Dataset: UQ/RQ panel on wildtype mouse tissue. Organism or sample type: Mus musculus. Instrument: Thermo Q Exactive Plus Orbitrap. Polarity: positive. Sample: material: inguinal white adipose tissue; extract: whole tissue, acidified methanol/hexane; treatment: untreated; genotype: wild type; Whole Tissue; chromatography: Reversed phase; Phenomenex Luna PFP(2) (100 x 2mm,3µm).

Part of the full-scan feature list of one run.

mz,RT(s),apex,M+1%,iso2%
878.7,575,1.4e4,-,-
657.5,575,1.4e4,-,-
771.6,575,1.2e4,-,-
738.5,575,9.1e3,-,-
628.5,575,2.3e4,-,-
661.5,575,1.1e4,-,-
611.4,575,9.2e3,-,-
857.7,575,2.7e4,-,-
773.6,575,1.8e4,-,-
697.6,575,9.5e3,-,-
627.5,575,9.2e3,-,-
757.6,575,1.3e4,-,-
873.8,575,9.1e3,-,-
843.7,575,1.5e4,-,-
829.6,575,1.2e4,-,-
817.6,575,9.0e3,-,-
797.6,576,1.4e4,-,-
805.6,576,9.2e3,-,-
641.4,576,1.8e4,-,-
843.7,576,1.8e4,-,-
782.6,576,9.0e3,-,-
877.7,576,2.3e4,-,-
873.7,576,1.2e4,-,-
646.8,576,1.0e4,-,-
657.5,576,1.6e4,-,-
829.6,576,1.6e4,-,-
656.5,576,1.0e4,-,-
661.5,576,9.6e3,-,-
717.5,576,9.5e3,-,-
628.5,576,2.2e4,-,-
610.6,576,2.1e4,41,-
638.6,576,1.7e4,-,-
757.6,576,1.6e4,-,-
659.5,576,1.5e4,-,-
601.5,576,1.4e4,-,-
697.6,576,1.0e4,-,-
854.7,576,9.8e3,-,-
772.6,576,8.8e3,-,-
852.7,576,8.8e3,-,-
730.6,577,1.5e4,-,-
857.7,577,3.4e4,-,-
613.6,577,2.5e4,-,-
944.7,577,1.9e4,-,-
773.6,577,2.1e4,-,-
771.6,577,1.4e4,-,-
779.6,577,9.5e3,-,-
638.6,577,2.1e4,-,-
696.6,577,2.0e4,-,-
975.7,577,1.0e4,-,-
668.6,577,2.6e4,-,-
699.5,577,8.9e3,-,-
767.5,578,1.6e4,-,-
780.6,578,8.9e3,-,-
620.4,578,4.6e4,-,-
857.7,578,3.0e4,-,-
641.4,578,2.4e4,-,-
877.7,578,2.3e4,-,-
696.7,578,2.0e4,-,-
661.5,578,1.3e4,-,-
601.5,578,1.7e4,-,-
849.6,578,1.6e4,-,-
851.7,578,1.3e4,-,-
817.6,578,1.0e4,-,-
631.6,578,9.8e3,-,-
899.7,578,2.7e4,-,-
657.5,578,1.6e4,-,-
646.8,578,1.1e4,-,-
743.5,578,9.9e3,-,-
857.7,579,3.4e4,66,-
809.6,579,2.0e4,-,-
835.6,579,1.9e4,-,-
843.7,579,1.8e4,69,-
659.5,579,1.6e4,-,-
757.6,579,1.6e4,-,-
771.6,579,1.4e4,-,-
960.7,579,9.6e3,-,-
773.6,579,2.2e4,-,-
877.7,579,2.2e4,59,-
629.5,579,2.1e4,-,-
829.6,579,1.8e4,-,-
815.6,579,1.5e4,-,-
656.5,579,1.2e4,-,-
875.7,579,1.1e4,-,-
699.5,579,1.1e4,-,-
662.7,579,1.0e4,-,-
668.6,579,2.9e4,-,-
649.4,579,2.3e4,-,-
610.6,579,2.1e4,-,-
638.6,579,1.9e4,-,-
697.6,579,1.1e4,63,-
657.5,579,1.9e4,-,-
904.8,579,1.3e4,-,-
873.7,579,1.0e4,-,-
852.7,579,9.3e3,-,-
818.6,579,9.2e3,-,-
848.7,579,8.9e3,-,-
661.5,579,1.1e4,-,-
834.6,579,9.8e3,-,-
662.7,579,8.9e3,-,-
857.6,579,2.6e4,-,-
844.7,579,1.0e4,-,-
613.6,579,1.9e4,-,-
879.7,579,1.9e4,-,-
771.6,579,1.3e4,-,-
790.6,579,9.5e3,-,-
943.7,580,2.3e4,-,-
610.6,580,2.3e4,53,-
628.5,580,2.2e4,-,-
638.6,580,1.8e4,-,-
770.6,580,1.2e4,-,-
973.7,580,1.1e4,-,-
966.7,580,9.8e3,-,-
773.6,580,1.9e4,-,-
878.7,580,1.5e4,-,-
641.4,580,2.5e4,-,-
843.7,580,1.7e4,-,-
600.6,580,1.2e4,-,-
943.7,580,2.4e4,-,-
610.6,580,2.1e4,-,-
888.7,580,2.0e4,-,-
880.8,580,1.6e4,-,-
659.5,580,1.5e4,-,-
769.6,580,1.4e4,-,-
760.9,580,9.7e3,-,-
857.7,580,3.2e4,-,-
613.6,580,2.7e4,-,-
604.5,580,2.5e4,-,-
657.5,580,1.7e4,-,-
640.6,580,1.6e4,-,-
757.6,580,1.5e4,-,-
675.5,580,1.4e4,-,-
862.6,580,1.3e4,-,-
779.6,580,1.0e4,-,-
706.5,580,9.3e3,-,-
698.8,580,9.0e3,-,-
878.7,580,1.4e4,-,-
817.6,580,1.2e4,-,-
630.8,580,9.8e3,-,-
900.7,581,1.2e4,-,-
743.5,581,1.2e4,-,-
859.7,581,1.9e4,-,-
795.6,581,1.5e4,-,-
904.7,581,1.4e4,-,-
646.8,581,1.3e4,-,-
628.6,581,1.1e4,-,-
631.6,581,9.5e3,-,-
668.6,581,2.8e4,-,-
757.6,581,2.3e4,-,-
843.7,581,1.9e4,-,-
903.7,581,1.7e4,81,-
601.5,581,1.6e4,40,-
761.6,581,1.4e4,-,-
702.5,581,1.3e4,-,-
704.5,581,1.2e4,-,-
689.5,581,1.1e4,-,-
960.7,581,9.4e3,-,-
625.4,581,3.1e4,-,-
696.6,581,2.3e4,52,-
862.7,581,1.0e4,-,-
656.5,581,9.7e3,-,-
620.4,581,4.2e4,-,-
668.6,581,2.7e4,-,-
652.5,581,1.1e4,-,-
661.5,581,9.3e3,-,-
627.5,581,8.8e3,-,-
843.7,581,1.6e4,-,-
774.6,581,1.2e4,-,-
874.8,582,1.4e4,-,-
653.5,582,1.3e4,-,-
796.6,582,1.3e4,-,-
659.5,582,1.0e4,-,-
667.4,582,9.6e3,-,-
614.6,582,3.1e4,-,-
766.5,582,2.1e4,-,-
641.5,582,2.0e4,-,-
608.4,582,1.8e4,-,-
601.5,582,4.3e4,-,-
650.4,582,3.1e4,-,-
652.4,582,2.9e4,57,-
651.4,582,2.2e4,-,-
676.4,582,2.0e4,-,-
604.5,582,1.9e4,-,-
613.3,582,1.6e4,-,-
854.6,582,1.4e4,-,-
730.6,582,1.1e4,-,-
806.6,582,8.8e3,-,-
624.4,582,1.2e4,-,-
648.7,582,1.0e4,-,-
752.5,582,3.3e4,-,-
631.7,582,2.5e4,-,-
776.6,582,2.0e4,-,-
685.4,582,1.9e4,46,-
758.6,582,1.8e4,-,-
820.6,582,1.8e4,-,-
601.5,583,3.4e4,-,-
888.8,583,1.7e4,-,-
877.7,583,1.4e4,-,-
699.6,583,1.1e4,-,-
654.5,583,8.9e3,-,-
920.7,583,3.6e4,-,-
